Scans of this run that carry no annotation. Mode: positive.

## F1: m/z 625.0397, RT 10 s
393.971/45,415.970/31,455.988/49,475.995/42,
477.991/68,540.007/157,541.006/44,558.018/52,
622.029/1000,623.033/312

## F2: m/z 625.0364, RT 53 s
393.969/39,413.977/26,415.973/28,475.994/47,
477.990/65,540.007/166,541.009/36,558.018/55,
622.029/1000,623.034/305

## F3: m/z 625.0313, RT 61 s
331.954/24,393.973/45,455.986/39,475.996/45,
477.989/72,540.006/166,541.010/48,558.013/55,
622.029/1000,623.032/311

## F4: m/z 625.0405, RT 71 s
393.970/44,413.976/32,455.988/33,475.994/52,
477.988/78,540.005/164,541.008/42,558.017/51,
622.027/1000,623.031/289

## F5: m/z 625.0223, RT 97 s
393.971/38,413.975/32,455.985/38,475.993/38,
477.988/54,540.005/147,541.010/39,558.018/49,
622.028/1000,623.031/295

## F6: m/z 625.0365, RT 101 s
393.970/37,415.972/30,455.988/33,475.991/37,
477.990/52,540.006/177,541.007/43,558.015/58,
622.029/1000,623.032/330

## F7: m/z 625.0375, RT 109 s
393.972/45,415.971/29,455.986/39,475.993/38,
477.989/68,540.005/169,541.008/41,558.018/52,
622.029/1000,623.032/343

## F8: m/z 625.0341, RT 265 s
393.968/47,413.976/27,455.988/37,475.996/41,
477.988/60,540.005/166,541.009/41,558.019/50,
622.029/1000,623.032/307

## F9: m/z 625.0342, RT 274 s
393.970/44,413.975/39,455.988/31,475.997/38,
477.989/69,540.007/147,541.004/48,558.017/48,
622.028/1000,623.030/335

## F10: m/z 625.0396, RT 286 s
393.970/44,413.978/31,455.988/33,475.994/42,
477.991/70,540.007/171,541.007/40,558.018/56,
622.029/1000,623.032/345

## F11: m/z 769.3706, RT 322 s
120.079/586,129.100/146,130.063/168,136.077/121,
144.079/123,159.088/212,162.092/195,184.074/447,
207.112/1000,235.108/408

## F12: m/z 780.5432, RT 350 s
104.109/104,120.082/98,146.981/366,159.091/156,
184.073/1000,185.075/118,201.086/94,597.476/151,
598.479/99,721.473/118

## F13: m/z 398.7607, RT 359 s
125.002/92,163.014/267,184.072/188,295.195/97,
319.194/202,331.214/236,337.205/1000,338.208/128,
339.219/113,355.212/179

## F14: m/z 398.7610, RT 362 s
163.014/252,184.073/184,313.208/105,319.194/320,
321.189/64,331.214/244,337.204/1000,338.215/149,
339.217/101,355.226/70

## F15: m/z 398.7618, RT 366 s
86.095/90,163.016/112,184.071/150,216.977/135,
319.193/378,331.209/102,337.202/1000,338.207/170,
339.221/112,355.209/235

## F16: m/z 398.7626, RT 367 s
125.002/91,163.014/110,181.023/81,216.978/84,
319.195/257,331.213/101,337.205/1000,338.206/170,
339.218/121,355.217/107

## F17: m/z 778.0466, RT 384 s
109.102/121,146.981/766,184.071/1000,478.332/188,
502.324/184,575.509/395,597.483/551,598.494/153,
721.479/482,722.457/111

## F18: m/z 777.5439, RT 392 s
146.981/710,184.073/1000,478.329/236,502.325/250,
503.328/106,575.500/276,597.486/517,598.489/116,
721.472/404,722.482/109

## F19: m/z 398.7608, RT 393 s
86.097/91,163.016/206,184.073/194,313.207/128,
319.191/327,331.213/174,337.203/1000,338.205/217,
339.215/90,355.218/107

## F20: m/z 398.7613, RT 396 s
125.000/174,163.016/190,184.075/146,313.201/113,
319.194/299,331.218/127,337.204/1000,338.206/245,
339.214/128,355.211/175

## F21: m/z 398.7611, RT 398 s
124.999/97,163.015/172,184.072/147,313.207/107,
319.192/208,320.198/73,331.217/166,337.204/1000,
338.209/136,355.218/79

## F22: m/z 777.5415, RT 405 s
146.981/703,184.072/1000,478.332/97,502.328/218,
503.326/76,504.347/77,575.502/325,597.488/506,
598.486/109,721.473/246

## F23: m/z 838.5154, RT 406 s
146.980/499,184.073/1000,185.074/106,478.331/104,
502.333/164,597.483/233,721.486/202,780.555/327,
781.543/157,782.567/106

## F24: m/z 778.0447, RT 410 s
146.981/1000,184.073/980,185.076/106,478.329/207,
502.328/194,575.503/251,597.488/524,598.484/176,
721.480/411,722.478/170

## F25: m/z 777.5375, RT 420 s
146.981/442,184.072/1000,478.330/181,502.326/186,
503.331/76,575.505/317,597.486/440,598.494/89,
721.475/353,722.482/111

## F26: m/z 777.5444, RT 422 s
146.982/698,184.074/1000,478.329/110,502.325/201,
503.328/83,575.504/177,576.509/86,597.486/428,
598.489/98,721.481/362

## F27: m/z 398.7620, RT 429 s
86.095/73,125.001/86,163.014/253,184.071/124,
319.193/252,331.216/146,337.204/1000,338.203/118,
339.215/72,355.212/68

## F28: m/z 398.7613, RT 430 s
124.999/119,163.015/196,184.074/117,313.200/87,
319.192/283,331.214/181,337.203/1000,338.208/210,
339.220/118,355.216/83

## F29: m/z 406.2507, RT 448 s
163.015/409,181.024/168,184.073/1000,185.012/161,
186.989/147,189.004/270,190.998/112,199.026/109,
262.252/191,264.264/125

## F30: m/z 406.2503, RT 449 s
124.997/199,163.019/442,174.988/126,181.025/146,
184.073/1000,185.006/149,189.004/144,239.058/120,
334.163/171,343.196/118

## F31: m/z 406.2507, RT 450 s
124.997/311,143.001/182,163.014/482,174.990/180,
181.019/156,184.071/1000,191.001/151,203.020/159,
262.254/149,334.163/205

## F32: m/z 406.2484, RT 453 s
86.098/218,124.999/332,157.015/180,163.016/219,
167.003/152,174.988/274,184.072/1000,189.003/202,
262.253/290,335.172/187

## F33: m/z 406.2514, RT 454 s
124.998/215,163.014/321,174.992/172,184.072/1000,
189.005/400,190.998/133,199.025/210,262.253/216,
334.169/190,335.167/172

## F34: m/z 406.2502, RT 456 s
124.999/230,154.993/160,163.016/675,165.025/125,
174.991/232,184.072/1000,185.011/196,189.003/216,
334.167/179,335.166/171

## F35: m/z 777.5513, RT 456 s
146.981/308,184.072/1000,185.075/64,478.325/61,
502.324/91,575.506/112,597.487/220,598.484/52,
721.478/199,722.484/50

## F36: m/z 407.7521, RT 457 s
124.997/272,163.016/321,174.987/168,181.026/83,
184.072/1000,189.004/190,191.002/150,264.262/136,
334.168/182,335.168/91

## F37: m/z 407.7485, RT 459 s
86.098/149,124.999/361,163.013/476,184.074/1000,
189.004/367,191.001/213,199.026/140,262.253/211,
334.167/196,335.168/207

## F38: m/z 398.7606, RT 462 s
86.095/95,163.015/146,184.075/277,216.980/80,
319.193/214,337.204/1000,338.207/145,339.223/142,
355.216/75,357.227/78

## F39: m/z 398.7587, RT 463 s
125.000/280,163.017/246,184.073/515,313.205/138,
319.195/321,331.220/255,337.205/1000,338.212/268,
339.222/241,355.214/161

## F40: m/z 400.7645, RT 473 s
86.095/49,102.093/57,125.000/105,163.015/67,
184.073/1000,256.002/52,258.002/102,264.269/107,
319.193/75,337.203/268

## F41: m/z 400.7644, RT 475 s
86.095/59,125.001/152,163.013/46,184.073/1000,
185.073/48,209.057/55,256.003/45,337.203/204,
338.205/50,339.211/58

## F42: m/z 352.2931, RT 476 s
86.095/52,124.999/174,184.072/1000,185.076/54,
256.264/41,264.267/485,265.271/126

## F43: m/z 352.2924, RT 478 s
98.983/37,125.000/173,184.072/1000,185.078/42,
256.260/28,264.267/503,265.272/88

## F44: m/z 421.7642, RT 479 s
124.998/215,163.016/297,183.031/110,184.071/1000,
185.007/227,189.003/287,258.000/102,272.988/101,
334.167/229,343.192/92

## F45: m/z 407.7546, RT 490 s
157.013/106,163.014/187,174.989/141,184.072/1000,
189.004/144,190.999/109,199.025/101,203.016/134,
262.252/120,264.264/117

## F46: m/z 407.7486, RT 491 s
124.999/168,140.983/116,163.014/295,174.986/90,
181.022/87,184.073/1000,189.006/133,203.016/97,
239.064/88,262.254/109

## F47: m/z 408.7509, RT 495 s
86.094/170,124.998/312,163.014/280,171.032/139,
174.988/155,184.072/1000,185.077/215,189.005/190,
203.021/120,262.252/133

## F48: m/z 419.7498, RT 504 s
124.998/427,140.982/216,155.002/172,163.014/412,
167.001/202,184.072/1000,189.007/311,199.028/201,
201.006/200,203.021/244

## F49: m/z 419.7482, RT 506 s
125.000/265,130.998/175,140.984/244,157.017/191,
163.013/473,181.023/213,184.072/1000,185.009/218,
187.004/213,189.006/260

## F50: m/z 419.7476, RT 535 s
86.097/146,124.998/281,157.012/122,163.014/469,
165.019/107,181.025/147,184.071/1000,189.009/149,
203.025/107,205.024/113

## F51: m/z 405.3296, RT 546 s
86.096/44,98.984/25,125.000/180,184.073/1000,
185.074/80,186.079/31,206.192/25,262.251/160,
263.256/41,264.272/35

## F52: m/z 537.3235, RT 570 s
253.043/830,254.043/163,281.296/264,282.277/844,
309.104/1000,310.108/373,365.169/781,366.173/159,
421.226/170,499.274/183

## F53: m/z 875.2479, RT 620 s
167.055/311,239.093/807,285.013/226,299.061/782,
300.061/216,301.059/177,355.069/1000,356.068/353,
359.035/167,415.035/196

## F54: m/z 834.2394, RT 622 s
146.980/340,167.054/439,184.072/302,239.094/823,
285.011/256,299.060/909,355.069/1000,356.068/306,
359.025/247,649.515/408

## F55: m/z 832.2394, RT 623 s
146.980/273,167.055/302,184.071/221,225.041/259,
239.093/696,299.061/631,355.067/1000,356.069/264,
359.026/322,649.515/382

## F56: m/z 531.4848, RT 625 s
529.451/60,531.485/1000

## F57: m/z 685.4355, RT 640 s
685.295/27,685.433/1000

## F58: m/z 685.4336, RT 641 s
685.274/15,685.437/1000

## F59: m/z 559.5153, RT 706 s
268.820/54,559.514/1000

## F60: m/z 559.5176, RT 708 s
203.034/44,559.516/1000

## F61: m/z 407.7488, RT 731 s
124.999/535,157.016/179,163.014/918,174.990/371,
181.024/234,184.072/1000,185.009/264,189.005/599,
191.001/254,335.165/322

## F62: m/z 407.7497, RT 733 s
86.096/230,124.999/547,163.014/1000,174.989/301,
181.025/239,184.072/880,189.004/492,333.150/299,
334.161/208,335.166/676

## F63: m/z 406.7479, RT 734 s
124.999/517,163.015/796,181.026/254,184.074/626,
189.003/281,333.151/617,334.163/250,335.166/1000,
336.169/351,355.191/257

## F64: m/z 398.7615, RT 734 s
124.998/135,133.969/109,163.014/260,184.075/132,
313.202/115,319.195/225,331.213/235,337.203/1000,
338.207/216,339.219/269

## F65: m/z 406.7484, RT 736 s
124.998/444,163.016/820,184.073/619,331.138/324,
333.148/467,335.166/1000,336.168/348,351.161/222,
353.176/253,355.192/294

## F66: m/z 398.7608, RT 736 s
115.960/212,124.999/144,133.969/350,163.014/231,
184.073/148,319.193/185,331.215/147,337.205/1000,
338.206/230,339.220/229

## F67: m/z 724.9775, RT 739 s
582.018/97,602.022/90,663.939/64,681.961/160,
683.950/291,685.965/67,701.962/1000,702.966/185,
703.957/474,711.959/233

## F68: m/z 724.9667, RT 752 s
582.001/141,681.950/236,683.940/266,685.942/147,
701.951/1000,702.956/236,703.950/564,711.952/161,
713.940/115,724.968/87

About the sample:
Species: Homo sapiens
MS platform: maXis
Material: plasma
Project: S aureus infection biomarkers
Repository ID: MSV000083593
